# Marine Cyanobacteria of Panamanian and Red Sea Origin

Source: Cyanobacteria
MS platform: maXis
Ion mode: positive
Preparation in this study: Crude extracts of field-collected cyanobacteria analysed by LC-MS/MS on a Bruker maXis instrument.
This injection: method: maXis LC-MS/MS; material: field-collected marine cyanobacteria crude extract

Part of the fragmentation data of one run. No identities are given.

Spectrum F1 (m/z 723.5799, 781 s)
114.8552=0.061
146.1182=0.045
147.1585=0.067
182.0818=0.054
210.0753=0.077
234.1486=0.050
251.0929=0.108
262.1616=0.059
282.1389=0.060
288.1941=0.077
290.1387=0.076
308.1508=0.114
340.2124=0.047
381.2317=0.113
467.3342=0.072
468.3408=0.044
483.4034=0.062
493.3647=0.044
550.3962=0.077
643.4764=0.044
687.4441=0.044
689.5414=0.044
719.5230=0.079
720.5087=0.060
720.6498=0.058
721.4892=0.164
721.5585=1.000
723.5715=0.657

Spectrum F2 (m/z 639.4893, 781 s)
49.0105=0.086
102.9750=0.075
133.0634=0.122
135.0422=0.078
151.0750=0.168
161.0580=0.135
179.0707=0.189
189.0547=0.136
197.0788=0.211
198.0804=0.101
207.0658=0.241
225.0737=1.000
226.0795=0.274
243.0870=0.136
264.1287=0.069
282.1334=0.116
337.2028=0.086
355.2079=0.133
355.2434=0.152
356.2168=0.059
467.3353=0.435
468.3480=0.130
601.5449=0.062
636.5122=0.075
636.5773=0.077
636.6410=0.122
637.4819=0.095
637.5453=0.084

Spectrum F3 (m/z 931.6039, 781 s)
140.1068=0.114
308.1589=0.129
326.1732=0.108
367.1859=0.097
374.1931=0.094
565.2820=1.000
566.2876=0.802
567.2881=0.260
568.2779=0.118
587.2265=0.100
591.2703=0.113
593.2803=0.145
606.2554=0.121
635.2971=0.131
653.2943=0.306
654.3044=0.264
661.4678=0.155
757.5001=0.095
844.5934=0.303
846.5850=0.103
868.6003=0.149
869.6279=0.283
870.6263=0.162
871.6058=0.123
927.6476=0.116
928.6097=0.363
929.6271=0.694
931.5970=0.962

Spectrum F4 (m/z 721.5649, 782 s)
146.1151=0.032
159.1193=0.036
196.1026=0.054
225.0745=0.038
308.1467=0.059
326.1664=0.037
356.2119=0.030
442.2719=0.028
452.4305=0.047
467.3349=0.061
509.3838=0.029
551.4228=0.042
553.3698=0.053
574.6849=0.042
577.4104=0.088
656.5016=0.040
666.5433=0.032
688.5353=0.050
704.6365=0.028
718.4861=0.048
718.6295=0.027
719.4928=0.074
719.5359=0.066
721.5606=1.000

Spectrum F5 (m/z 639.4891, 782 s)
133.0639=0.063
147.1229=0.065
151.0751=0.128
152.0868=0.049
161.0611=0.134
162.0615=0.065
179.0711=0.211
180.0765=0.135
189.0519=0.062
190.0536=0.073
197.0848=0.147
207.0644=0.210
208.0741=0.051
225.0764=1.000
226.0797=0.132
228.0872=0.041
243.0880=0.279
244.0880=0.078
264.1215=0.156
282.1320=0.093
355.2119=0.296
360.2415=0.047
467.3361=0.229
468.3385=0.122
486.3525=0.056
599.5192=0.045
636.4495=0.043
637.5284=0.096

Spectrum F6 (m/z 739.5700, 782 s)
123.0993=0.089
225.0794=0.132
251.0924=0.287
257.2688=0.098
269.1069=0.096
278.1456=0.110
302.2109=0.150
308.1509=0.191
344.0746=0.105
381.2249=0.162
392.2812=0.103
458.2743=0.108
463.3090=0.094
467.3393=0.115
486.3510=0.094
502.4448=0.290
503.4545=0.116
572.3920=0.105
575.4279=0.406
576.4342=0.467
632.4136=0.189
684.5264=0.246
698.4473=0.098
735.4949=0.120
736.4934=0.098
736.6511=0.118
737.4970=0.094
739.5625=1.000

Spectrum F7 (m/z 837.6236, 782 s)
255.1391=0.043
259.1024=0.041
272.1620=0.046
277.1041=0.041
282.1462=0.045
300.1610=0.157
318.1739=0.066
319.1569=0.055
328.1576=0.079
346.1657=0.298
364.1778=0.102
491.2117=0.048
492.2142=0.046
503.2468=0.789
521.2574=0.244
564.2311=0.091
565.2469=1.000
566.2516=0.045
670.4279=0.109
671.4347=0.041
722.5379=0.049
730.4450=0.106
782.5547=0.216
783.5673=0.077
833.5367=0.067
834.5574=0.045
835.5619=0.083
837.6183=0.056

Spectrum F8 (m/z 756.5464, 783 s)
118.1223=0.049
122.0957=0.095
207.0349=0.027
246.1502=0.087
256.1353=0.107
274.1433=0.104
275.1466=0.033
284.1279=0.027
292.1532=0.072
293.1512=0.028
299.0647=0.040
302.1386=0.111
303.1417=0.034
317.1717=0.041
320.1514=0.535
321.1559=0.125
472.2664=0.076
532.2912=0.040
584.3925=0.184
585.4008=0.077
644.4141=0.193
645.4173=0.096
696.5171=0.184
697.5225=0.087
698.5300=0.034
753.5505=0.033
754.5577=0.028
756.5377=1.000

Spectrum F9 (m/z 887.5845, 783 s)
207.0973=0.063
280.1156=0.066
531.2355=0.138
534.2562=0.057
538.2549=0.072
548.2749=0.316
549.2732=0.486
550.2651=0.123
551.2816=0.064
552.2861=0.063
559.2299=0.080
588.5403=0.062
591.2629=0.157
592.2570=0.138
593.2619=0.066
607.2687=0.113
608.2831=0.268
609.2713=0.616
610.2700=0.311
611.2997=0.067
827.5720=0.185
828.5616=0.112
883.5119=0.083
883.6144=0.063
884.5317=0.110
884.6237=0.095
885.6744=0.067
887.5797=1.000

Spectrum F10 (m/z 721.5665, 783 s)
108.1238=0.054
146.1180=0.112
161.0662=0.050
179.0662=0.067
198.0846=0.043
219.1712=0.046
225.0757=0.153
233.1189=0.056
283.1360=0.059
355.2070=0.081
463.2719=0.050
466.3814=0.060
498.2730=0.040
612.5282=0.050
700.6595=0.039
717.5582=0.058
717.6172=0.041
717.7272=0.068
718.5309=0.075
718.7196=0.057
719.4960=0.081
719.5656=0.038
721.5584=1.000

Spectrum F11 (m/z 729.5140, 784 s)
146.1209=0.104
225.0831=0.068
246.1684=0.075
270.1040=0.049
312.1425=0.148
320.1417=0.069
350.2651=0.058
396.1898=0.051
424.2526=0.089
450.2771=0.085
550.3407=0.053
575.4211=0.051
601.4479=0.058
661.4708=0.087
666.5302=0.081
666.6470=0.062
668.5378=0.056
725.5228=0.089
725.6822=0.055
726.5776=0.066
726.6339=0.050
726.6782=0.068
727.3798=0.108
727.4850=0.072
727.5549=0.115
727.6447=0.066
729.5095=1.000

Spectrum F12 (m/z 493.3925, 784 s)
200.1037=0.059
270.1402=0.050
381.2633=0.133
471.7891=0.100
484.4533=0.076
491.4334=0.063
493.3861=1.000

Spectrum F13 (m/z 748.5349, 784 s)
205.0853=0.075
228.1395=0.067
233.0779=0.147
246.1584=0.065
251.0923=0.214
252.0897=0.112
256.1319=0.125
270.1042=0.066
274.1467=0.071
302.1446=0.126
312.2165=0.083
320.1484=0.214
338.1594=0.066
442.2806=0.078
450.2851=0.106
554.4052=0.118
562.4089=0.101
667.5333=0.094
674.5344=0.064
687.4897=0.078
688.5141=0.214
689.5093=0.103
709.3829=0.109
710.3729=0.074
711.3771=0.083
745.5353=0.068
746.5374=0.074
748.5282=1.000

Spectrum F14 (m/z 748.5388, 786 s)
200.0964=0.153
228.0856=0.090
228.1381=0.093
233.0838=0.111
234.0804=0.148
246.1484=0.136
251.0905=0.133
252.0912=0.099
256.1314=0.151
258.1808=0.132
292.1558=0.103
302.1361=0.108
320.1502=0.240
396.2750=0.132
450.2819=0.232
554.4067=0.140
555.3987=0.107
562.4132=0.186
576.3978=0.169
674.5439=0.140
688.5091=0.374
689.5189=0.105
709.3860=0.157
710.3843=0.248
745.4999=0.111
745.5526=0.096
746.6977=0.116
748.5280=1.000

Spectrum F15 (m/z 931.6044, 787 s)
199.1245=0.033
372.1816=0.058
373.1871=0.037
390.1833=0.057
529.2070=0.035
543.2286=0.043
563.2277=0.035
565.2822=1.000
566.2878=0.663
567.2898=0.173
568.2812=0.048
593.2825=0.069
594.2950=0.049
606.2370=0.054
607.2521=0.074
608.2582=0.056
653.2971=0.209
654.3024=0.141
655.3069=0.062
844.5823=0.083
845.5864=0.102
846.5980=0.044
869.6160=0.092
870.6249=0.037
872.5679=0.046
928.6133=0.104
929.6353=0.110
931.5969=0.484

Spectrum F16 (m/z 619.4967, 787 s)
218.0335=0.057
409.2917=0.322
410.2992=0.133
411.3116=0.099
602.5920=0.038
616.4579=0.069
616.5754=0.121
617.3794=0.048
617.4217=0.151
617.4570=0.102
617.5569=0.059
619.4937=1.000

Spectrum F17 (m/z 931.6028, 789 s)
140.1045=0.089
217.1031=0.077
303.1683=0.070
327.1720=0.061
344.1907=0.072
354.1845=0.058
493.2644=0.058
503.2385=0.066
529.2061=0.062
543.2194=0.124
565.2813=1.000
566.2844=0.741
567.2856=0.172
568.2899=0.114
593.2722=0.058
594.2642=0.071
607.2502=0.123
636.2838=0.059
653.2943=0.154
654.3104=0.120
655.3078=0.063
844.5929=0.107
845.5876=0.089
869.6172=0.187
885.5527=0.065
928.6055=0.178
929.6402=0.199
931.5946=0.696

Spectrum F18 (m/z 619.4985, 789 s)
164.0723=0.059
409.2907=0.237
410.2965=0.045
412.3011=0.037
451.2155=0.061
542.3538=0.037
553.2906=0.036
603.5934=0.062
616.4077=0.062
616.4499=0.060
616.4852=0.058
616.5653=0.132
617.4294=0.057
617.5783=0.087
619.4923=1.000

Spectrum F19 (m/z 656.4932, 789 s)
151.0746=0.062
154.0555=0.063
207.0661=0.066
225.0755=0.298
338.3169=0.062
339.2101=0.071
377.1931=0.088
396.1367=0.066
432.2358=0.195
433.2379=0.091
434.2552=0.080
437.2146=0.086
467.3379=0.134
489.3080=0.125
544.3605=0.202
545.3729=0.081
546.3773=0.112
547.3780=0.055
549.3376=0.108
579.4662=0.076
590.5093=0.081
601.4464=0.058
653.4777=0.076
654.4640=0.081
654.5116=0.053
654.5618=0.068
654.5931=0.113
656.4867=1.000

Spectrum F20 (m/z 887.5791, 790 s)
459.2188=0.027
503.2418=0.045
515.2420=0.036
516.2472=0.023
531.2399=0.265
532.2409=0.071
533.2443=0.031
536.2403=0.040
537.2425=0.031
548.2417=0.115
549.2504=0.221
550.2536=0.071
551.2570=0.034
558.2283=0.025
559.2343=0.247
560.2353=0.130
576.2474=0.021
590.2524=0.050
591.2613=1.000
592.2643=0.433
593.2650=0.083
608.2619=0.183
609.2692=0.750
610.2741=0.243
611.2771=0.041
869.5573=0.047
885.6421=0.024
887.5696=0.791

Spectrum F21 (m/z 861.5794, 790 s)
128.1069=0.121
130.1552=0.106
220.1583=0.086
247.0944=0.110
259.1180=0.103
273.0717=0.095
284.1300=0.086
291.0884=0.163
311.1181=0.098
333.1002=0.124
351.1062=0.177
371.1660=0.084
388.2476=0.194
581.2559=0.090
587.2268=0.356
588.2246=0.090
605.2481=0.120
689.4164=0.086
801.5367=0.166
802.5534=0.131
803.5507=0.091
806.5192=0.097
857.5844=0.091
858.6144=0.333
859.5822=0.188
859.6355=0.276
859.7312=0.119
861.5682=1.000

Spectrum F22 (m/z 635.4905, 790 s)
146.1159=0.059
264.2607=0.047
312.3394=0.041
353.2283=0.189
354.2254=0.050
393.2423=0.045
593.4391=0.041
616.5744=0.041
632.4373=0.090
632.5343=0.059
632.6107=0.043
633.4164=0.200
633.4557=0.274
633.5403=0.085
635.4844=1.000

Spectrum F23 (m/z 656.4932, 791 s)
66.0469=0.209
105.0682=0.338
161.0577=0.162
163.0548=0.216
169.0576=0.191
207.0632=0.169
221.1539=0.209
225.0775=1.000
243.0876=0.158
277.2165=0.212
322.1197=0.166
355.2184=0.147
432.2271=0.241
434.2487=0.291
437.2063=0.281
467.3324=0.191
489.3151=0.237
546.3622=0.331
547.3931=0.183
549.3385=0.248
580.4657=0.212
601.4367=0.205
613.5334=0.180
653.4732=0.302
653.5498=0.155
654.4913=0.399
654.5295=0.414
656.4852=0.975

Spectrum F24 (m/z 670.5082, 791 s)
95.9039=0.045
177.0887=0.038
185.1388=0.045
193.1165=0.096
277.2297=0.051
311.3006=0.036
316.1052=0.035
334.1245=0.067
337.2331=0.030
338.2382=0.034
409.2869=0.107
416.3468=0.045
418.2917=0.046
446.2474=0.141
447.2612=0.058
558.3736=0.339
559.3740=0.202
560.3809=0.073
569.4341=0.056
627.5607=0.033
629.3617=0.090
630.3840=0.065
667.4810=0.054
667.5177=0.034
667.5923=0.100
668.5658=0.033
668.6561=0.035
670.5015=1.000

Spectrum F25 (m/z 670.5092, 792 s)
123.1176=0.029
177.0871=0.057
265.1814=0.050
316.1092=0.064
334.1232=0.125
428.2333=0.031
446.2495=0.121
447.2505=0.057
540.9985=0.040
558.3777=0.165
559.3832=0.147
560.3833=0.086
574.5282=0.028
629.3531=0.027
630.3710=0.026
656.5435=0.025
667.4943=0.045
667.5861=0.049
667.6936=0.039
668.4545=0.029
668.5336=0.033
668.5902=0.081
668.6534=0.027
670.4999=1.000

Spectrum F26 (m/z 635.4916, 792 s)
130.1589=0.068
213.1247=0.075
311.2968=0.070
330.2812=0.076
353.2310=0.130
391.3659=0.073
569.5183=0.066
631.5629=0.048
632.5894=0.087
632.6326=0.084
633.4131=0.173
633.5864=0.061
633.6458=0.054
635.4823=1.000

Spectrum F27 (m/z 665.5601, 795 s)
122.0947=0.142
147.1205=0.183
174.1237=0.228
189.1386=0.213
202.1251=0.168
204.1390=0.168
276.1265=0.160
294.1345=0.287
295.1376=0.146
352.3238=0.220
378.2003=0.216
406.2628=0.235
446.2533=0.410
519.3960=0.153
558.3697=1.000
648.5129=0.220
662.5410=0.142
662.6005=0.142
663.4124=0.149
663.4627=0.336
663.5293=0.362

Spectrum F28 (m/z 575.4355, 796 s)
161.0976=0.005
239.0553=0.009
291.1893=0.006
333.1645=0.009
351.1762=0.066
352.1815=0.008
353.1861=0.005
463.3035=0.141
464.3019=0.045
465.3085=0.008
466.3098=0.005
568.2733=0.005
573.4172=0.011
573.4906=0.007
575.4296=1.000

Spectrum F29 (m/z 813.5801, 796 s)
146.1179=0.163
261.0904=0.078
265.1452=0.112
275.1605=0.117
508.2693=0.091
527.3414=0.110
533.2537=0.113
534.2632=0.303
535.2675=1.000
536.2720=0.639
537.2652=0.153
733.5963=0.117
809.5328=0.081
809.6095=0.076
810.6114=0.159
810.7283=0.085
811.5357=0.127
811.5734=0.443
811.6709=0.166

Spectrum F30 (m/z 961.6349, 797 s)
146.1191=0.095
285.1096=0.072
303.1141=0.203
304.1440=0.061
331.1187=0.102
332.1228=0.074
342.1644=0.093
349.1267=0.280
350.1273=0.127
367.1418=0.148
370.1589=0.087
405.1886=0.077
406.1926=0.078
407.2045=0.092
519.2947=0.060
614.3497=0.056
786.5063=0.128
846.5106=0.080
898.6453=0.093
899.6360=0.118
900.6321=0.153
901.6049=0.109
902.6066=0.064
957.6757=0.230
958.0749=0.090
958.6591=1.000
959.5385=0.058
959.6573=0.650

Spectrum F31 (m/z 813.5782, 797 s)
122.0930=0.066
146.1190=0.088
259.2347=0.055
330.3237=0.063
340.2404=0.052
533.2579=0.073
534.2646=0.293
535.0875=0.067
535.2656=1.000
536.2673=0.261
537.2380=0.080
537.2819=0.083
538.2911=0.073
565.2426=0.042
704.4496=0.042
809.5197=0.047
810.5616=0.063
810.6462=0.058
811.5430=0.061
811.5964=0.110
813.5679=0.879

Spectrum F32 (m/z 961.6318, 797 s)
140.1084=0.056
239.1035=0.099
267.0981=0.067
285.1122=0.117
303.1215=0.105
331.1190=0.057
342.1694=0.066
343.1718=0.055
349.1296=0.260
350.1325=0.164
360.1889=0.138
367.1470=0.085
367.1839=0.056
406.1851=0.138
423.1997=0.120
424.2076=0.068
458.2973=0.060
577.4359=0.068
789.4807=0.069
842.5816=0.065
898.6360=0.072
899.6414=0.060
900.6428=0.109
901.5947=0.057
902.6241=0.120
958.6575=0.879
959.6659=0.581
961.6226=1.000

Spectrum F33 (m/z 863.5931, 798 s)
187.0758=0.060
259.0973=0.093
276.1032=0.065
293.0997=0.096
293.1713=0.074
305.1043=0.143
309.0984=0.117
311.1111=0.179
333.0941=0.076
351.1066=0.108
361.1591=0.060
389.1568=0.075
448.1908=0.062
449.2230=0.066
462.2953=0.061
579.3586=0.060
582.2710=0.058
587.2277=0.071
588.2310=0.059
801.5547=0.112
802.5547=0.122
803.5593=0.110
804.5499=0.061
859.6155=0.120
860.6099=0.061
860.6566=0.083
861.5678=0.653
863.5839=1.000

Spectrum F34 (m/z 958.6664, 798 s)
257.1169=0.096
303.1205=0.072
331.1164=0.089
332.1190=0.079
342.1706=0.080
349.1281=0.272
350.1415=0.086
360.1826=0.087
367.1364=0.222
370.1605=0.074
406.1824=0.328
423.1994=0.135
424.1991=0.085
462.2526=0.085
493.2925=0.072
531.2943=0.074
593.1545=0.072
612.3329=0.100
841.5751=0.145
847.5311=0.072
896.6204=0.081
898.6267=0.241
901.6039=0.211
902.6024=0.141
903.5928=0.129
955.8532=0.077
956.6434=0.481
958.6544=1.000

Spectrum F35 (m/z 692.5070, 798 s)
378.1925=0.019
397.2411=0.028
412.1866=0.018
457.3505=0.020
507.2717=0.030
618.4770=0.023
619.4517=0.020
662.4813=0.019
674.4697=0.032
675.6487=0.019
678.5658=0.019
688.5579=0.030
689.4238=0.041
689.5124=0.047
689.6560=0.044
690.5057=0.040
690.5698=0.022
690.6199=0.020
690.6862=0.027
692.4984=1.000

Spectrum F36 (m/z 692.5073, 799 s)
129.1433=0.026
146.1263=0.026
378.1863=0.027
412.1857=0.047
435.2833=0.015
508.4703=0.026
591.5577=0.015
618.4685=0.037
619.4660=0.015
626.5063=0.038
687.6207=0.015
688.4579=0.026
689.2612=0.020
689.5092=0.036
690.5278=0.049
690.6846=0.026
692.4995=1.000

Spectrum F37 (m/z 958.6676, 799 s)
220.1589=0.037
285.1093=0.048
303.1245=0.105
321.1349=0.059
322.1386=0.054
331.1194=0.045
349.1297=0.294
350.1321=0.045
351.1353=0.046
361.1838=0.041
362.1808=0.048
367.1359=0.068
404.1685=0.070
405.1897=0.064
406.1855=0.085
423.1995=0.062
587.3442=0.060
592.2576=0.041
618.3164=0.037
784.5051=0.048
897.6409=0.042
898.6482=0.094
899.6409=0.060
900.6250=0.042
901.5925=0.074
902.6008=0.095
956.6385=0.212
958.6594=1.000

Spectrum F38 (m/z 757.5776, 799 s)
128.1035=0.078
204.1143=0.053
212.1245=0.050
320.1519=0.043
371.1002=0.058
373.1045=0.078
376.2454=0.077
403.2684=0.059
421.2528=0.041
431.2511=0.047
432.2456=0.068
433.2426=0.036
515.3820=0.140
516.3813=0.044
533.3142=0.036
543.3680=0.040
544.3528=0.062
561.3914=0.070
583.4514=0.057
645.4474=0.196
646.4467=0.093
692.5474=0.038
733.5339=0.051
753.5365=0.042
754.5070=0.048
754.6158=0.045
755.5488=0.047
757.5726=1.000

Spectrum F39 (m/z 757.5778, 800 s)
146.1198=0.054
225.0428=0.058
269.1504=0.039
299.0590=0.039
328.9452=0.037
357.0726=0.041
403.2567=0.050
404.2437=0.053
431.2495=0.133
432.2412=0.108
484.2480=0.038
515.3850=0.110
533.3234=0.060
534.3219=0.037
583.4746=0.039
629.4158=0.045
645.4422=0.133
646.4501=0.047
647.4368=0.041
741.5640=0.039
748.3986=0.049
754.5135=0.038
754.6189=0.038
754.7137=0.043
755.0127=0.040
755.5763=0.052
755.6370=0.072
757.5723=1.000

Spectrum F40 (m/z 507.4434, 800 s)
264.2715=0.056
475.2181=0.059
507.4405=1.000

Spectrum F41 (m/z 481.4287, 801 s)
170.0513=0.636
465.2260=0.757
466.2419=0.465
478.4863=0.434
479.2073=1.000

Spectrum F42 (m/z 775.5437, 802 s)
100.1131=0.021
136.1155=0.021
146.1177=0.058
166.1292=0.029
173.1606=0.024
193.0860=0.028
261.1106=0.025
381.1675=0.027
391.2785=0.030
551.2836=0.063
553.2808=0.022
590.3369=0.022
603.3789=0.026
606.4028=0.030
607.3516=0.026
612.9241=0.031
663.4068=0.160
664.4086=0.114
665.4148=0.062
666.4443=0.042
717.5126=0.037
719.4769=0.028
720.4730=0.029
772.7747=0.022
773.0438=0.045
773.5886=0.038
773.6642=0.029
775.5353=1.000

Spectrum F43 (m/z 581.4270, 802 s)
139.0370=0.070
180.1009=0.122
220.1758=0.049
296.3305=0.097
297.3297=0.054
313.1848=0.086
525.2791=0.074
578.4363=0.178
578.5391=0.065
578.6437=0.090
579.4395=0.245
579.5560=0.088
581.4212=1.000

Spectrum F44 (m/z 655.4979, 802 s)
113.0929=0.039
205.1045=0.031
274.2079=0.040
379.3409=0.038
396.3144=0.042
418.2598=0.028
529.3608=0.058
651.5609=0.053
652.5533=0.071
653.5755=0.038
655.4908=1.000

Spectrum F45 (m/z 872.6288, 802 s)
277.1083=0.110
290.1791=0.118
305.1012=0.234
306.1024=0.150
323.1119=0.506
362.1582=0.183
374.1913=0.160
503.2381=0.141
533.2546=0.158
534.2554=0.102
552.2719=0.112
565.2335=0.158
591.2435=0.106
592.2724=0.185
593.2762=0.304
594.2795=0.211
596.2612=0.135
597.2690=0.158
598.2697=0.096
699.4515=0.105
700.4734=0.094
760.4927=0.100
761.4996=0.129
763.4650=0.089
786.5204=0.094
812.5939=0.108
870.6079=0.701
872.6157=1.000

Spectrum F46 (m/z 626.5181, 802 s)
254.2934=0.301
255.2302=0.271
311.2876=0.495
312.2943=0.204
340.3520=0.214
412.3457=0.296
543.3625=0.428
558.4890=0.725
559.4848=0.592
560.4900=0.250
623.4255=0.322
623.5143=0.490
624.4985=0.816
624.5342=0.658
624.6313=0.515
626.5137=1.000

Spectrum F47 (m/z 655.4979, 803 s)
87.0981=0.017
121.1062=0.017
122.0986=0.022
185.1332=0.017
335.2499=0.015
348.2704=0.014
376.2504=0.031
529.3538=0.020
594.4799=0.012
611.5300=0.011
634.6452=0.014
652.5512=0.023
653.3907=0.014
653.5126=0.016
653.5583=0.018
655.4913=1.000

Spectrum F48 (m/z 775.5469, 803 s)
108.0827=0.034
175.0773=0.033
219.0617=0.047
221.0781=0.036
249.0763=0.039
267.0850=0.146
268.0927=0.048
272.1895=0.056
285.0970=0.042
341.1517=0.035
391.2891=0.041
495.2144=0.045
533.2595=0.027
551.2819=0.041
553.3950=0.035
606.3986=0.028
645.4821=0.034
663.4057=0.232
664.4111=0.049
665.4131=0.030
717.5184=0.059
719.4798=0.036
732.4813=0.033
771.6335=0.029
773.4148=0.039
773.5714=0.064
773.6732=0.050
775.5374=1.000

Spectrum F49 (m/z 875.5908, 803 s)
122.0953=0.079
261.1074=0.081
277.1053=0.086
291.1605=0.074
305.1038=0.094
306.1045=0.082
323.1149=0.496
324.1149=0.088
374.2003=0.087
420.1979=0.145
421.2134=0.095
521.2532=0.074
539.2637=0.099
553.2812=0.110
565.2465=0.086
596.2618=0.170
597.2699=0.176
756.5394=0.097
763.4506=0.074
764.4418=0.075
812.5936=0.108
815.5580=0.124
816.5574=0.129
871.5757=0.069
871.6208=0.105
872.6154=1.000
873.1237=0.067
873.6222=0.435

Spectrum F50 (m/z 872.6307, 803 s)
146.1164=0.182
249.1626=0.189
259.0978=0.373
277.1041=0.182
305.0984=0.701
323.1108=1.000
324.1138=0.220
362.1603=0.232
397.1857=0.182
503.2455=0.234
533.2568=0.428
534.2479=0.223
553.2839=0.402
565.2551=0.323
566.2451=0.213
592.2668=0.347
593.2726=0.536
594.2803=0.227
595.2625=0.232
597.2675=0.727
598.2792=0.390
700.4614=0.237
760.4992=0.294
761.4863=0.285
763.4556=0.223
812.6018=0.309
815.5685=0.653
870.6027=0.758

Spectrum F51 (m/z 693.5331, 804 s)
146.1141=0.059
163.0597=0.078
314.2337=0.083
411.2754=0.081
595.5757=0.055
626.5125=0.098
673.5353=0.082
678.6949=0.056
689.5078=0.061
690.6296=0.093
691.3423=0.076
691.4619=0.323
691.6259=0.081
693.5261=1.000
